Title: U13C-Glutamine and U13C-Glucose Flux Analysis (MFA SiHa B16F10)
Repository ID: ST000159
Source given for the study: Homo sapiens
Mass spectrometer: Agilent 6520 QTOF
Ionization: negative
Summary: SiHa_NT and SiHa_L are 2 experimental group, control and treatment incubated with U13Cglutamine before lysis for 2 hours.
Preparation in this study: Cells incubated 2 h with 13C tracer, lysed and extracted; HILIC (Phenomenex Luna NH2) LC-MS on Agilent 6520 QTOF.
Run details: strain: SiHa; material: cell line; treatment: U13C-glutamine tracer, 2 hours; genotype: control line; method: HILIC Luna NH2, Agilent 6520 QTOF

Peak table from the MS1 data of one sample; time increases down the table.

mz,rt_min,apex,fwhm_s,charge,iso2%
193.057,25.40,9.7e2,16,-,-
94.981,25.40,9.5e2,57,-,-
340.898,25.42,1.2e3,5,-,-
597.809,25.43,1.3e3,13,-,-
698.760,25.43,1.1e3,18,-,-
576.824,25.43,1.0e3,8,-,-
235.924,25.43,9.4e2,14,-,-
253.022,25.45,1.7e3,20,-,-
330.898,25.47,1.4e3,25,-,-
449.288,25.47,1.1e3,67,-,-
555.814,25.47,9.6e2,90,-,-
264.010,25.48,1.1e3,16,-,-
348.862,25.48,9.9e2,4,-,-
176.975,25.50,1.1e3,19,-,-
658.791,25.52,2.1e3,265,1,-
319.888,25.52,1.9e3,95,-,-
196.992,25.53,1.3e3,21,-,-
312.983,25.57,1.6e3,14,-,-
276.880,25.58,2.1e3,175,-,-
208.071,25.60,1.3e3,76,-,-
320.887,25.60,1.1e3,66,-,-
422.859,25.60,9.2e2,24,-,-
233.043,25.62,1.5e3,18,-,-
295.889,25.62,1.5e3,61,-,-
255.230,25.62,1.1e3,26,-,-
637.786,25.63,2.1e3,252,-,-
314.882,25.63,1.8e3,47,-,-
308.078,25.63,1.2e3,46,-,-
804.768,25.63,1.0e3,20,-,-
392.851,25.65,1.1e3,58,-,-
254.956,25.65,1.1e3,11,-,-
116.929,25.67,1.9e3,175,-,-
175.955,25.68,1.0e3,10,-,-
350.911,25.70,9.7e2,12,-,-
560.806,25.72,2.6e3,266,-,-
491.802,25.72,1.8e3,111,-,-
674.791,25.72,1.1e3,111,1,-
285.094,25.72,1.1e3,22,-,-
376.855,25.72,9.3e2,50,-,-
553.818,25.73,2.6e3,290,-,-
260.919,25.73,2.4e3,265,-,-
537.806,25.73,2.0e3,219,-,-
270.931,25.73,1.3e3,28,-,-
708.779,25.73,1.0e3,15,-,-
717.759,25.75,1.0e3,85,-,-
176.972,25.75,9.6e2,8,-,-
195.909,25.77,2.3e3,59,-,-
174.059,25.77,1.9e3,39,-,-
285.099,25.77,1.3e3,12,-,-
408.825,25.77,1.2e3,12,-,-
252.924,25.77,1.0e3,20,-,-
516.816,25.78,1.4e3,23,-,-
559.809,25.78,1.3e3,75,-,-
417.873,25.78,1.1e3,38,-,-
255.235,25.78,9.4e2,30,-,-
778.779,25.78,9.4e2,11,-,-
514.946,25.80,1.1e3,211,-,-
317.892,25.82,1.6e3,83,-,-
212.916,25.82,1.5e3,36,-,-
674.785,25.82,1.1e3,11,-,-
604.813,25.82,1.0e3,99,1,-
348.859,25.82,1.0e3,20,-,-
233.044,25.83,1.5e3,9,-,-
350.860,25.87,2.0e3,62,-,-
374.853,25.87,1.7e3,31,-,-
516.809,25.87,1.7e3,14,-,-
192.068,25.87,1.2e3,21,-,-
621.821,25.87,1.0e3,10,-,-
611.787,25.87,9.5e2,54,-,-
253.021,25.88,2.0e3,40,-,-
956.971,25.88,1.1e3,12,-,-
428.837,25.88,1.0e3,43,-,-
134.972,25.90,1.2e3,31,-,-
690.763,25.90,1.1e3,46,-,-
332.883,25.92,1.4e3,70,-,-
581.813,25.92,1.4e3,25,-,-
150.939,25.92,1.1e3,35,-,-
193.057,25.92,1.1e3,35,-,-
339.897,25.93,3.0e3,110,-,-
716.759,25.95,1.5e3,238,-,-
733.768,25.95,1.3e3,96,-,-
273.884,25.95,1.3e3,25,-,-
254.950,25.97,9.4e2,10,-,-
544.845,26.00,1.0e3,70,-,-
373.865,26.00,1.0e3,44,-,-
597.805,26.02,1.3e3,7,-,-
492.801,26.03,1.5e3,101,-,-
726.787,26.03,1.1e3,163,-,-
348.862,26.03,1.1e3,13,-,-
235.922,26.05,1.0e3,29,-,-
786.757,26.08,1.1e3,181,-,-
374.858,26.10,1.3e3,7,-,-
538.804,26.10,1.2e3,123,-,-
698.763,26.10,1.0e3,14,-,-
672.753,26.12,1.5e3,173,-,-
812.747,26.13,1.2e3,111,1,-
254.955,26.15,1.3e3,23,-,-
264.009,26.15,1.3e3,18,-,-
235.925,26.15,1.0e3,6,-,-
595.791,26.17,2.4e3,53,-,-
